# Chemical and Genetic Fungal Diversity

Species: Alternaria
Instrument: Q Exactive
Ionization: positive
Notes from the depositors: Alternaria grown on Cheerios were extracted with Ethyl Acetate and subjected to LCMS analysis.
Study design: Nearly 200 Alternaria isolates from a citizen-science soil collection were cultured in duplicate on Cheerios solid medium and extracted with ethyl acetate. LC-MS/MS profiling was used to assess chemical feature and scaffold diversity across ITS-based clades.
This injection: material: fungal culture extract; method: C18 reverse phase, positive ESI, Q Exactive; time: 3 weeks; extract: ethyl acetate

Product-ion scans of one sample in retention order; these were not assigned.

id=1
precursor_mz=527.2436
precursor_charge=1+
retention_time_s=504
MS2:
1. 226.0011  14
2. 287.0299  100
3. 296.0660  21
4. 382.1313  19
5. 398.1235  10
6. 399.1324  12
7. 400.1431  10
8. 410.1266  17
9. 412.1420  26
10. 413.1497  52
11. 414.1568  31
12. 415.1649  81
13. 416.1727  16
14. 428.1359  16
15. 430.1933  10
16. 448.2008  22
17. 451.1515  10
18. 454.1774  10
19. 456.1919  25
20. 486.2150  33
21. 504.2266  30
22. 527.2405  27
$$$$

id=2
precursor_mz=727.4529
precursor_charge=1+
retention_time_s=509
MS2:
1. 100.1122  14
2. 184.0733  2
3. 200.1647  7
4. 210.1490  35
5. 211.1525  3
6. 224.1645  3
7. 228.1596  17
8. 232.0707  2
9. 299.1981  16
10. 300.2011  1
11. 308.2944  1
12. 325.1774  12
13. 326.1799  1
14. 328.2114  5
15. 343.1880  3
16. 407.2546  2
17. 425.2665  3
18. 455.3123  1
19. 555.3660  2
20. 682.4619  5
21. 685.4312  1
22. 727.4532  100
$$$$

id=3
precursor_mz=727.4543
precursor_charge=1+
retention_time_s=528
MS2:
1. 299.1983  76
2. 300.2016  8
3. 340.2247  4
4. 343.1880  100
5. 344.1913  11
6. 407.2557  3
7. 727.4531  8
$$$$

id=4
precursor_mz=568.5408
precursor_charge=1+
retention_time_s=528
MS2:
1. 113.0961  4
2. 156.1387  4
3. 170.1541  100
4. 171.1576  5
5. 284.2950  8
6. 287.0299  17
7. 296.0664  4
8. 382.3683  5
9. 410.1271  3
10. 412.1416  5
11. 413.1491  10
12. 414.1569  6
13. 415.1649  21
14. 416.1719  6
15. 428.1381  4
16. 448.2010  7
17. 456.1923  7
18. 486.2152  13
19. 504.2259  11
20. 527.2424  15
21. 550.5561  8
22. 568.5405  98
$$$$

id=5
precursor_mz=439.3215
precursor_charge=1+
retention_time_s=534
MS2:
1. 57.0703  19
2. 67.0544  21
3. 69.0701  61
4. 81.0700  100
5. 83.0856  27
6. 93.0701  24
7. 95.0856  84
8. 107.0856  37
9. 109.1013  69
10. 119.0856  21
11. 121.1013  51
12. 123.1169  36
13. 135.1169  28
14. 137.1326  19
15. 147.1169  21
16. 149.1326  36
17. 165.0912  87
18. 177.0887  31
19. 205.1228  19
20. 214.1076  41
21. 422.2298  35
22. 439.3181  69
$$$$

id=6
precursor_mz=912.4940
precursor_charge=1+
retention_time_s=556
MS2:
1. 270.0425  10
2. 408.1257  11
3. 410.1413  23
4. 412.1572  90
5. 412.2817  14
6. 413.1613  13
7. 430.1676  33
8. 440.1887  16
9. 465.1321  15
10. 483.2073  16
11. 484.2144  100
12. 485.2202  21
13. 501.2175  45
14. 502.2249  67
15. 525.2413  32
16. 609.2996  10
17. 697.3130  20
18. 769.3862  18
19. 841.4434  63
20. 842.4460  22
21. 869.4750  23
22. 912.4933  75
$$$$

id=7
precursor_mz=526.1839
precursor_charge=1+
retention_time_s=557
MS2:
1. 231.0315  34
2. 236.0707  30
3. 243.9753  59
4. 261.9859  48
5. 271.9715  42
6. 281.9910  32
7. 300.0016  93
8. 342.0638  31
9. 344.0788  33
10. 370.0564  26
11. 372.0744  96
12. 373.0807  48
13. 374.0905  29
14. 386.0533  29
15. 390.0847  43
16. 392.0999  27
17. 413.1006  49
18. 415.1159  33
19. 462.1422  44
20. 480.1530  56
21. 485.1583  100
22. 526.1838  52
$$$$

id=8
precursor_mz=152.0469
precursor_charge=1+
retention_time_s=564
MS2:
1. 78.9988  4
2. 88.0042  37
3. 89.0019  10
4. 97.0096  10
5. 100.0142  6
6. 111.0202  100
7. 112.0178  28
8. 115.9640  8
9. 133.9746  4
10. 138.9800  4
$$$$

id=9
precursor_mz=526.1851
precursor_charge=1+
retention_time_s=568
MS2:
1. 231.0316  31
2. 243.9750  42
3. 261.9857  37
4. 271.9703  34
5. 281.9907  22
6. 300.0013  81
7. 340.0479  21
8. 342.0631  24
9. 344.0786  30
10. 370.0571  26
11. 372.0739  87
12. 373.0806  39
13. 374.0901  24
14. 390.0843  37
15. 392.1001  25
16. 413.1011  43
17. 414.1082  21
18. 415.1150  27
19. 462.1426  33
20. 480.1529  50
21. 485.1583  100
22. 526.1840  49
$$$$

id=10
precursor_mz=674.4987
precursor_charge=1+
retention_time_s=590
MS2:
1. 67.0544  11
2. 69.0700  10
3. 74.0965  5
4. 81.0700  16
5. 83.0856  8
6. 91.0543  6
7. 95.0856  16
8. 97.1013  5
9. 105.0700  10
10. 109.1013  10
11. 119.0857  11
12. 121.1013  6
13. 161.1325  34
14. 189.1276  6
15. 261.1852  21
16. 335.2192  20
17. 336.2229  6
18. 337.2353  10
19. 337.2733  100
20. 338.2769  12
21. 391.2453  6
22. 674.5039  72
$$$$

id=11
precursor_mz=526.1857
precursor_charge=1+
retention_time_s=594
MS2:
1. 231.0311  27
2. 243.9751  38
3. 261.9860  39
4. 271.9709  30
5. 281.9908  26
6. 300.0015  72
7. 340.0479  24
8. 342.0641  28
9. 344.0786  23
10. 370.0573  23
11. 372.0743  85
12. 373.0808  35
13. 374.0910  24
14. 390.0846  41
15. 392.0998  22
16. 413.0992  46
17. 414.1058  22
18. 415.1158  29
19. 462.1420  37
20. 480.1522  50
21. 485.1573  100
22. 526.1848  47
$$$$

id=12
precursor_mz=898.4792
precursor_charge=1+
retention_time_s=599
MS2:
1. 396.1253  23
2. 398.1417  69
3. 410.1418  20
4. 412.1583  68
5. 416.1523  26
6. 430.1716  22
7. 451.1162  22
8. 470.1985  79
9. 484.2150  68
10. 485.2214  17
11. 487.2018  40
12. 488.2087  48
13. 501.2183  30
14. 502.2250  47
15. 511.2259  40
16. 525.2413  31
17. 683.2971  34
18. 755.3697  29
19. 827.4285  88
20. 828.4314  25
21. 855.4581  31
22. 898.4765  100
$$$$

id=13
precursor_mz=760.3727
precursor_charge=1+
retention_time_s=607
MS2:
1. 86.0965  9
2. 124.9999  4
3. 184.0735  100
4. 185.0769  5
5. 214.1071  3
6. 334.1098  4
7. 416.1381  4
8. 433.2151  4
9. 529.2001  14
10. 545.1948  5
11. 570.2262  3
12. 671.3148  11
13. 672.3155  4
14. 689.3237  12
15. 690.3314  4
16. 742.3629  4
17. 760.3729  38
$$$$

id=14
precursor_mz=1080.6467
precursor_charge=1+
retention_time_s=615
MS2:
1. 362.1052  6
2. 418.2167  13
3. 419.1755  34
4. 433.1913  21
5. 447.2068  10
6. 472.2640  44
7. 489.2177  5
8. 579.3007  85
9. 580.3038  11
10. 581.3154  6
11. 607.3323  8
12. 633.3472  29
13. 651.3580  100
14. 652.3614  16
15. 669.3686  7
16. 793.4716  11
17. 811.4830  11
18. 847.5168  10
19. 865.5291  40
20. 866.5336  10
21. 883.5399  46
22. 884.5435  10
$$$$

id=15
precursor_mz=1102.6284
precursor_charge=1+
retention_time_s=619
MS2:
1. 400.2063  6
2. 418.2169  9
3. 419.1753  12
4. 433.1915  7
5. 454.2534  13
6. 472.2639  60
7. 473.2680  9
8. 526.3120  6
9. 579.3008  43
10. 580.3038  8
11. 593.3167  9
12. 649.3417  7
13. 651.3582  23
14. 739.4251  31
15. 740.4283  9
16. 793.4733  7
17. 811.4828  75
18. 812.4862  23
19. 865.5282  7
20. 883.5397  100
21. 884.5435  34
22. 1102.6282  88
$$$$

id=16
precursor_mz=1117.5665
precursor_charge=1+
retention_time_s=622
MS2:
1. 398.1415  37
2. 412.1582  39
3. 416.1530  10
4. 430.1706  11
5. 440.1887  11
6. 451.1152  24
7. 465.1322  17
8. 470.1987  47
9. 484.2150  40
10. 488.2092  26
11. 502.2256  25
12. 511.2263  18
13. 525.2421  18
14. 595.2749  11
15. 683.2977  21
16. 755.3721  20
17. 827.4294  51
18. 828.4340  14
19. 855.4605  16
20. 898.4782  100
21. 899.4816  28
22. 1117.5659  97
$$$$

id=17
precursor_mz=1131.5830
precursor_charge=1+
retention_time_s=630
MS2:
1. 236.0895  14
2. 412.1572  65
3. 430.1678  21
4. 440.1882  14
5. 465.1317  36
6. 484.2147  64
7. 485.2197  13
8. 501.2177  20
9. 502.2250  45
10. 525.2415  31
11. 607.2457  12
12. 609.2598  28
13. 680.3094  13
14. 697.3133  21
15. 703.3012  13
16. 769.3866  22
17. 841.4435  46
18. 842.4454  13
19. 869.4747  19
20. 912.4938  76
21. 913.4964  23
22. 1131.5826  100
$$$$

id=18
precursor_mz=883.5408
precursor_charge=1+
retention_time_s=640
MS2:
1. 95.0856  5
2. 258.0922  6
3. 400.2067  15
4. 402.2227  4
5. 416.2014  5
6. 418.2168  22
7. 419.1734  4
8. 433.1932  4
9. 454.2535  15
10. 472.2642  100
11. 473.2681  14
12. 526.3113  5
13. 579.3009  16
14. 593.3170  7
15. 739.4255  15
16. 740.4271  4
17. 793.4715  9
18. 811.4827  39
19. 812.4870  16
20. 865.5339  18
21. 866.5380  7
22. 883.5391  94
$$$$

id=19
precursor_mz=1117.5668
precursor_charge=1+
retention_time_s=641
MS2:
1. 398.1411  24
2. 412.1583  27
3. 416.1529  9
4. 451.1159  11
5. 470.1996  33
6. 484.2144  29
7. 487.2015  10
8. 488.2097  24
9. 501.2184  10
10. 502.2257  18
11. 511.2267  14
12. 525.2416  15
13. 683.2972  20
14. 755.3716  19
15. 809.4183  10
16. 827.4287  51
17. 828.4315  13
18. 855.4602  13
19. 880.4669  9
20. 898.4785  100
21. 899.4811  35
22. 1117.5618  52
$$$$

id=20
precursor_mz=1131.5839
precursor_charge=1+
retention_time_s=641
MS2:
1. 410.1410  13
2. 412.1569  65
3. 430.1679  23
4. 440.1891  12
5. 453.1842  12
6. 465.1313  25
7. 483.2062  11
8. 484.2145  72
9. 485.2195  14
10. 501.2179  24
11. 502.2248  46
12. 525.2412  33
13. 607.2455  12
14. 609.2621  16
15. 697.3127  19
16. 769.3856  23
17. 841.4429  54
18. 842.4462  18
19. 869.4742  18
20. 912.4937  100
21. 913.4968  33
22. 1131.5818  82
$$$$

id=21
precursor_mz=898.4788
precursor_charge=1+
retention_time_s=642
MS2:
1. 396.1252  24
2. 398.1416  73
3. 412.1585  71
4. 416.1526  34
5. 430.1703  29
6. 451.1160  24
7. 470.1988  82
8. 471.2042  18
9. 484.2150  73
10. 487.2020  52
11. 488.2093  56
12. 501.2180  46
13. 502.2253  53
14. 511.2257  28
15. 525.2418  27
16. 595.2858  18
17. 683.2974  31
18. 755.3704  25
19. 827.4286  85
20. 828.4323  26
21. 855.4606  28
22. 898.4783  100
$$$$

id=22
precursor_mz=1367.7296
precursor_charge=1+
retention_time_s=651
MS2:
1. 236.0893  8
2. 380.2195  8
3. 412.1574  14
4. 430.1678  5
5. 438.2243  5
6. 484.2147  16
7. 485.2199  4
8. 501.2172  4
9. 502.2250  11
10. 525.2419  9
11. 697.3126  6
12. 769.3854  5
13. 841.4426  8
14. 869.4784  4
15. 912.4926  5
16. 921.4314  19
17. 922.4326  5
18. 935.4834  8
19. 938.4449  5
20. 939.4434  7
21. 1349.7185  4
22. 1367.7275  100
$$$$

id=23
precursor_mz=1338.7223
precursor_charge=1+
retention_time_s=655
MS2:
1. 236.0894  7
2. 380.2198  7
3. 398.1409  6
4. 412.1574  9
5. 470.1992  6
6. 484.2146  12
7. 488.2098  4
8. 502.2256  9
9. 525.2426  6
10. 683.2988  4
11. 755.3689  5
12. 827.4296  6
13. 828.4319  4
14. 898.4774  5
15. 909.4317  11
16. 910.4338  7
17. 912.4911  5
18. 921.4675  13
19. 922.4688  9
20. 923.4496  8
21. 924.4493  5
22. 1338.7194  100
$$$$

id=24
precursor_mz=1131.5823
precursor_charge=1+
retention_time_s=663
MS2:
1. 410.1400  16
2. 412.1571  74
3. 412.2816  12
4. 430.1677  24
5. 440.1884  15
6. 465.1322  24
7. 483.2072  13
8. 484.2144  85
9. 485.2196  16
10. 501.2175  26
11. 502.2249  54
12. 525.2412  41
13. 607.2454  12
14. 609.2823  12
15. 697.3135  24
16. 769.3851  26
17. 841.4430  54
18. 842.4453  15
19. 869.4755  19
20. 912.4936  100
21. 913.4962  28
22. 1131.5819  52
$$$$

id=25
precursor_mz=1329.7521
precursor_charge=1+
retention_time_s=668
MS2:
1. 410.1404  6
2. 412.1570  30
3. 430.1676  10
4. 440.1880  6
5. 465.1318  6
6. 483.2069  7
7. 484.2141  35
8. 485.2198  7
9. 501.2173  18
10. 502.2245  23
11. 525.2411  15
12. 609.2997  7
13. 697.3130  11
14. 769.3855  11
15. 841.4429  38
16. 842.4462  11
17. 869.4743  12
18. 894.4841  10
19. 900.4570  26
20. 901.4605  8
21. 912.4935  100
22. 913.4965  33
$$$$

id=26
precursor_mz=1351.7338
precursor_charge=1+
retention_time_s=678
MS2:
1. 236.0893  12
2. 380.2193  13
3. 412.1570  20
4. 430.1679  6
5. 465.1308  5
6. 484.2143  23
7. 502.2249  12
8. 524.2065  6
9. 525.2429  8
10. 685.4331  7
11. 686.4372  20
12. 687.4403  22
13. 688.4441  10
14. 697.3140  5
15. 769.3865  5
16. 841.4427  8
17. 905.4358  6
18. 912.4941  7
19. 923.4466  14
20. 935.4833  22
21. 936.4847  8
22. 1351.7323  100
$$$$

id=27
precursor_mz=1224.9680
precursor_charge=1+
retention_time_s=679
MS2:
1. 282.2790  5
2. 306.2791  100
3. 307.2847  8
4. 324.2896  35
5. 327.0774  4
6. 383.1405  12
7. 439.2029  27
8. 440.2064  4
9. 495.2658  54
10. 496.2693  8
11. 551.3291  25
12. 552.3318  4
13. 562.5192  4
14. 607.3909  25
15. 608.3943  5
16. 663.4529  19
17. 664.4565  4
$$$$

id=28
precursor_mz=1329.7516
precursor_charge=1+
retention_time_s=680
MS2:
1. 410.1413  10
2. 412.1573  45
3. 430.1674  16
4. 440.1914  12
5. 465.1317  11
6. 483.2076  11
7. 484.2143  53
8. 485.2197  12
9. 496.2695  10
10. 501.2180  22
11. 502.2247  34
12. 525.2410  23
13. 609.2957  10
14. 697.3132  15
15. 769.3861  16
16. 841.4425  40
17. 842.4462  11
18. 869.4761  12
19. 894.4815  12
20. 900.4576  27
21. 912.4938  100
22. 913.4966  31
$$$$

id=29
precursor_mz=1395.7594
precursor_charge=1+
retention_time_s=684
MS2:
1. 236.0895  17
2. 380.2191  16
3. 412.1572  21
4. 434.2677  6
5. 450.2620  6
6. 465.1303  6
7. 466.2572  14
8. 484.2142  22
9. 485.2189  8
10. 502.2253  13
11. 524.2059  7
12. 525.2431  10
13. 841.4459  7
14. 842.4478  7
15. 912.4940  8
16. 913.4988  9
17. 935.4822  22
18. 936.4863  10
19. 952.4841  6
20. 966.4641  13
21. 967.4687  6
22. 1395.7582  100
$$$$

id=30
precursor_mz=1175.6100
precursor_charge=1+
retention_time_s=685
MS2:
1. 176.0319  20
2. 232.0945  37
3. 236.0895  20
4. 380.2196  19
5. 412.1570  28
6. 479.1456  9
7. 484.2145  29
8. 502.2249  20
9. 524.2073  10
10. 525.2426  14
11. 746.3573  11
12. 760.3734  11
13. 769.3842  10
14. 841.4431  19
15. 891.4563  11
16. 912.4937  46
17. 913.4973  14
18. 934.4766  22
19. 935.4822  22
20. 966.5012  91
21. 967.5048  28
22. 1175.6094  100
$$$$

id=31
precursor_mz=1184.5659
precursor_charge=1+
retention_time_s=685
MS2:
1. 412.1570  47
2. 430.1677  19
3. 483.2065  15
4. 484.2142  44
5. 485.2215  12
6. 501.2172  43
7. 502.2245  35
8. 525.2419  24
9. 540.0945  21
10. 684.2236  31
11. 697.3145  15
12. 737.2626  10
13. 755.2727  52
14. 756.2737  12
15. 769.3845  14
16. 841.4432  49
17. 842.4462  25
18. 869.4741  19
19. 894.4824  26
20. 895.4880  11
21. 912.4938  100
22. 913.4972  59
$$$$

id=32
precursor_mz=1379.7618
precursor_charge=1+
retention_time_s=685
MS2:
1. 236.0894  10
2. 380.2192  9
3. 410.1409  5
4. 412.1568  22
5. 430.1678  8
6. 434.2672  5
7. 440.1883  5
8. 465.1309  6
9. 483.2083  5
10. 484.2145  23
11. 501.2194  6
12. 502.2250  14
13. 525.2419  10
14. 697.3144  6
15. 769.3857  8
16. 841.4435  11
17. 912.4937  7
18. 928.4873  5
19. 935.4834  8
20. 950.4683  10
21. 951.4733  7
22. 1379.7576  100
$$$$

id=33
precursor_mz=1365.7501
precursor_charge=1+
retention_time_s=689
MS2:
1. 236.0894  10
2. 380.2196  8
3. 412.1573  14
4. 413.1609  4
5. 430.1685  5
6. 484.2143  15
7. 485.2194  7
8. 502.2248  12
9. 503.2298  5
10. 525.2425  8
11. 697.3138  5
12. 769.3871  5
13. 841.4435  7
14. 842.4470  7
15. 912.4925  7
16. 913.4971  6
17. 921.4636  5
18. 934.4421  13
19. 935.4478  35
20. 936.4530  28
21. 937.4619  7
22. 1365.7507  100
$$$$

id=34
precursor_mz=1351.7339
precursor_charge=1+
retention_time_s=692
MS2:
1. 236.0894  10
2. 309.2788  11
3. 380.2195  10
4. 412.1571  17
5. 430.1684  5
6. 465.1320  5
7. 484.2147  18
8. 485.2190  5
9. 501.2178  6
10. 502.2250  13
11. 524.2064  5
12. 525.2411  11
13. 697.3145  6
14. 769.3862  7
15. 841.4434  9
16. 912.4956  8
17. 922.4531  5
18. 923.4469  19
19. 924.4491  5
20. 935.4834  15
21. 936.4866  6
22. 1351.7333  100
$$$$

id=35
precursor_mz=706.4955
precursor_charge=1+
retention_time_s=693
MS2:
1. 57.0703  8
2. 81.0700  3
3. 95.0855  4
4. 309.2794  3
5. 327.0780  6
6. 383.1407  26
7. 384.1436  4
8. 439.2032  59
9. 440.2070  10
10. 495.2661  100
11. 496.2696  20
12. 551.3293  40
13. 552.3326  11
14. 607.3912  31
15. 608.3948  8
16. 663.4532  26
17. 664.4576  8
$$$$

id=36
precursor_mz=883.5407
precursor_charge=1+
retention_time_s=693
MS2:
1. 400.2066  7
2. 402.2228  5
3. 418.2169  9
4. 419.1754  5
5. 433.1910  4
6. 454.2534  16
7. 472.2639  63
8. 473.2682  11
9. 522.2286  3
10. 526.3117  6
11. 579.3006  18
12. 580.3034  4
13. 593.3159  7
14. 607.3333  4
15. 649.3408  5
16. 651.3573  5
17. 739.4256  17
18. 740.4292  6
19. 811.4826  44
20. 812.4875  18
21. 865.5286  5
22. 883.5396  100
$$$$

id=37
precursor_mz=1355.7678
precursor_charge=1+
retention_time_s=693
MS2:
1. 309.2789  45
2. 310.2824  30
3. 412.1571  51
4. 430.1680  21
5. 440.1896  15
6. 470.1995  19
7. 483.2069  56
8. 484.2141  50
9. 498.1939  19
10. 501.2177  43
11. 502.2246  23
12. 525.2411  21
13. 607.2458  16
14. 811.3993  18
15. 855.4229  38
16. 882.4500  40
17. 883.4529  16
18. 908.4628  26
19. 912.4939  38
20. 913.4968  15
21. 926.4731  100
22. 927.4766  27
$$$$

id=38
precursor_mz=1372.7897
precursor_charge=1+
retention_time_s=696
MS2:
1. 410.1423  30
2. 412.1572  100
3. 430.1687  41
4. 444.1458  23
5. 465.1324  24
6. 483.2083  59
7. 484.2141  96
8. 485.2248  23
9. 498.1962  22
10. 501.2178  70
11. 502.2245  58
12. 525.2412  46
13. 607.2446  23
14. 697.3123  25
15. 841.4444  44
16. 855.4224  32
17. 882.4504  30
18. 894.4821  28
19. 912.4946  98
20. 913.4980  33
21. 926.4732  85
22. 942.4792  26
$$$$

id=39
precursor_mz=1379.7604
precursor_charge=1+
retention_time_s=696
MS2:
1. 236.0894  10
2. 380.2194  9
3. 410.1409  7
4. 412.1571  27
5. 413.1609  8
6. 430.1678  10
7. 465.1313  7
8. 484.2144  30
9. 485.2188  10
10. 501.2176  8
11. 502.2248  19
12. 525.2424  13
13. 697.3130  8
14. 769.3850  8
15. 841.4428  10
16. 842.4467  7
17. 912.4942  8
18. 913.4967  8
19. 936.4869  9
20. 950.4688  10
21. 951.4746  7
22. 1379.7610  100
$$$$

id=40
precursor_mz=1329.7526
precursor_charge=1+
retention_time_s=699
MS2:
1. 412.1573  40
2. 430.1683  15
3. 465.1329  8
4. 472.2203  16
5. 483.2069  11
6. 484.2142  43
7. 485.2188  10
8. 501.2179  32
9. 502.2250  28
10. 525.2413  20
11. 697.3134  14
12. 769.3869  10
13. 829.4077  11
14. 839.4281  9
15. 841.4419  43
16. 842.4474  14
17. 869.4752  14
18. 894.4821  23
19. 900.4605  35
20. 901.4637  10
21. 912.4937  100
22. 913.4971  29
$$$$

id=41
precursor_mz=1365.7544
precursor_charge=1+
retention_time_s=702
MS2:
1. 236.0894  12
2. 380.2198  9
3. 412.1572  20
4. 413.1605  8
5. 430.1684  7
6. 465.1296  6
7. 484.2145  22
8. 485.2188  8
9. 501.2178  5
10. 502.2249  14
11. 503.2283  7
12. 525.2438  11
13. 715.2998  6
14. 769.3860  6
15. 841.4464  7
16. 842.4465  8
17. 912.4935  7
18. 913.4958  8
19. 935.4686  10
20. 936.4565  62
21. 937.4608  22
22. 1365.7528  100
$$$$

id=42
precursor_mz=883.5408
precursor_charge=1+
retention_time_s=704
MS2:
1. 400.2058  11
2. 402.2217  6
3. 418.2167  12
4. 419.1753  5
5. 433.1912  5
6. 454.2533  20
7. 472.2638  75
8. 473.2677  12
9. 522.2297  4
10. 526.3108  8
11. 579.3007  21
12. 580.3052  4
13. 593.3165  8
14. 649.3408  6
15. 651.3586  5
16. 739.4251  21
17. 740.4270  6
18. 793.4738  4
19. 811.4828  51
20. 812.4871  18
21. 865.5300  6
22. 883.5397  100
$$$$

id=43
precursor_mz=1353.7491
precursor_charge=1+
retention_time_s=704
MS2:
1. 309.2790  10
2. 410.1406  8
3. 412.1571  40
4. 413.1603  8
5. 430.1676  13
6. 465.1322  8
7. 483.2076  7
8. 484.2145  48
9. 485.2202  11
10. 501.2179  16
11. 502.2249  31
12. 525.2421  22
13. 607.2457  7
14. 697.3131  14
15. 769.3860  15
16. 841.4431  37
17. 842.4464  12
18. 869.4748  12
19. 894.4850  9
20. 912.4938  100
21. 913.4969  31
22. 1353.7365  41
$$$$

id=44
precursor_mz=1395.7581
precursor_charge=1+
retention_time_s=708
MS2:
1. 236.0894  14
2. 380.2196  12
3. 412.1570  18
4. 430.1679  5
5. 484.2146  21
6. 485.2198  6
7. 501.2179  5
8. 502.2249  12
9. 524.2063  6
10. 525.2436  9
11. 769.3884  5
12. 771.3248  15
13. 841.4436  11
14. 912.4943  15
15. 913.4962  7
16. 935.4835  31
17. 936.4863  14
18. 952.4849  5
19. 966.4648  8
20. 1351.7325  33
21. 1352.7350  17
22. 1395.7554  100
$$$$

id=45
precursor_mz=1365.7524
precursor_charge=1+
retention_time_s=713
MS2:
1. 236.0894  9
2. 380.2189  7
3. 398.1413  4
4. 412.1578  17
5. 413.1605  7
6. 430.1702  5
7. 440.1884  5
8. 484.2144  19
9. 485.2197  8
10. 501.2188  5
11. 502.2252  13
12. 503.2293  5
13. 525.2431  8
14. 769.3862  5
15. 841.4406  6
16. 842.4446  7
17. 912.4955  6
18. 913.4937  6
19. 935.4780  7
20. 936.4614  15
21. 937.4653  8
22. 1365.7528  100
$$$$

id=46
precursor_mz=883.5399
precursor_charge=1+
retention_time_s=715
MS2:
1. 400.2061  11
2. 402.2220  6
3. 418.2167  11
4. 419.1743  5
5. 433.1915  5
6. 454.2534  18
7. 472.2638  76
8. 473.2679  12
9. 522.2302  4
10. 526.3113  7
11. 579.3009  22
12. 580.3049  5
13. 593.3167  9
14. 607.3342  4
15. 649.3422  6
16. 651.3576  5
17. 739.4252  21
18. 740.4281  6
19. 811.4827  51
20. 812.4864  17
21. 865.5300  5
22. 883.5399  100
$$$$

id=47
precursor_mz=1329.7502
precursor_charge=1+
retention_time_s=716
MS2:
1. 410.1411  12
2. 412.1569  44
3. 430.1674  17
4. 440.1891  10
5. 465.1314  10
6. 483.2086  10
7. 484.2142  57
8. 485.2205  12
9. 501.2174  26
10. 502.2247  38
11. 525.2415  27
12. 596.2543  10
13. 607.2455  10
14. 609.2987  12
15. 697.3130  15
16. 769.3848  16
17. 841.4429  44
18. 842.4460  14
19. 869.4739  15
20. 894.4824  15
21. 912.4935  100
22. 913.4960  34
$$$$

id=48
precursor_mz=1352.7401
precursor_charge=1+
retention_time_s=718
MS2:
1. 163.0240  9
2. 236.0895  21
3. 380.2194  20
4. 412.1574  15
5. 434.2667  9
6. 484.2148  18
7. 502.2247  10
8. 507.2031  6
9. 524.2079  9
10. 525.2299  8
11. 692.3088  9
12. 702.2928  40
13. 703.2964  18
14. 841.4433  8
15. 912.4949  13
16. 913.4970  6
17. 922.4583  8
18. 923.4537  8
19. 935.4839  100
20. 936.4867  72
21. 937.4887  12
22. 1352.7382  52
$$$$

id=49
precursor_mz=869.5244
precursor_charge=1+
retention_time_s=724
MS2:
1. 184.0734  6
2. 400.2079  5
3. 404.2001  5
4. 405.1601  6
5. 418.2173  6
6. 419.1758  6
7. 440.2377  9
8. 454.2539  8
9. 458.2482  37
10. 459.2532  5
11. 472.2640  39
12. 473.2689  6
13. 565.2852  20
14. 566.2882  5
15. 579.3006  9
16. 635.3268  5
17. 637.3422  5
18. 725.4092  21
19. 726.4122  7
20. 797.4671  52
21. 798.4704  18
22. 869.5245  100
$$$$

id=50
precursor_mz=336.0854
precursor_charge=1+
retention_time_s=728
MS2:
1. 187.9855  9
2. 206.8915  8
3. 211.0014  10
4. 229.9596  100
5. 232.8706  20
6. 233.9910  13
7. 238.9962  32
8. 257.0069  9
9. 271.8693  12
10. 272.8659  23
11. 280.0229  9
12. 289.8797  14
13. 290.0536  7
14. 290.8763  26
15. 294.8856  7
16. 295.0587  31
17. 295.8816  14
18. 312.8957  7
19. 313.0695  49
20. 313.8925  13
21. 314.0703  7
22. 336.0855  52
$$$$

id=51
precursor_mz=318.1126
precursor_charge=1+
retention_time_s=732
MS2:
1. 236.0584  4
2. 254.0696  12
3. 272.0809  100
4. 272.8553  6
5. 273.0844  6
6. 277.0862  8
7. 278.1754  10
8. 290.0914  28
9. 295.0967  37
10. 296.1002  4
11. 313.1071  4
12. 318.1131  12
$$$$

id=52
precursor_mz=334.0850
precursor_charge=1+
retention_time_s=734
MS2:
1. 158.9740  9
2. 176.9846  4
3. 252.0310  7
4. 270.0425  68
5. 271.0451  5
6. 287.0565  3
7. 288.0531  68
8. 289.0561  5
9. 293.0583  100
10. 294.0612  9
11. 311.0690  23
12. 334.0850  40
$$$$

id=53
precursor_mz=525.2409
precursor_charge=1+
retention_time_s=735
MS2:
1. 152.1069  5
2. 254.0480  15
3. 270.0427  40
4. 288.0538  38
5. 293.0593  13
6. 392.1297  9
7. 396.1271  5
8. 408.1264  32
9. 410.1418  44
10. 411.1492  5
11. 412.1573  100
12. 413.1610  11
13. 426.1365  10
14. 428.1563  16
15. 430.1687  25
16. 442.1313  10
17. 444.1465  9
18. 466.2068  8
19. 484.2150  52
20. 485.2193  12
21. 502.2261  58
22. 525.2408  37
$$$$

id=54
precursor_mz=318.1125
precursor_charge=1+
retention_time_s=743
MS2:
1. 113.9639  4
2. 197.8909  6
3. 198.8545  7
4. 215.9016  7
5. 226.8491  6
6. 244.8600  32
7. 253.8804  17
8. 254.0696  12
9. 254.8444  35
10. 271.8595  5
11. 272.0808  100
12. 272.8549  81
13. 273.0836  6
14. 276.8968  15
15. 277.0482  5
16. 277.0862  6
17. 277.8597  12
18. 278.1749  4
19. 290.0912  27
20. 295.0965  21
21. 295.8684  19
22. 318.1132  5
$$$$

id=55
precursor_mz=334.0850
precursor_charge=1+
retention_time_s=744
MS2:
1. 158.9740  9
2. 252.0309  6
3. 270.0424  61
4. 271.0451  4
5. 288.0531  63
6. 289.0559  5
7. 293.0583  100
8. 294.0613  9
9. 311.0689  25
10. 334.0848  14
$$$$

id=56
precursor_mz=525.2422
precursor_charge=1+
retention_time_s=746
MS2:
1. 226.0519  7
2. 242.0485  16
3. 254.0483  18
4. 270.0426  55
5. 288.0533  63
6. 335.1673  15
7. 336.1696  18
8. 338.1847  16
9. 356.1962  16
10. 396.1279  7
11. 408.1271  38
12. 410.1426  50
13. 412.1578  100
14. 413.1601  13
15. 426.1370  19
16. 428.1522  17
17. 430.1685  38
18. 484.1131  17
19. 484.2146  60
20. 502.1286  11
21. 502.2251  63
22. 525.2425  26
$$$$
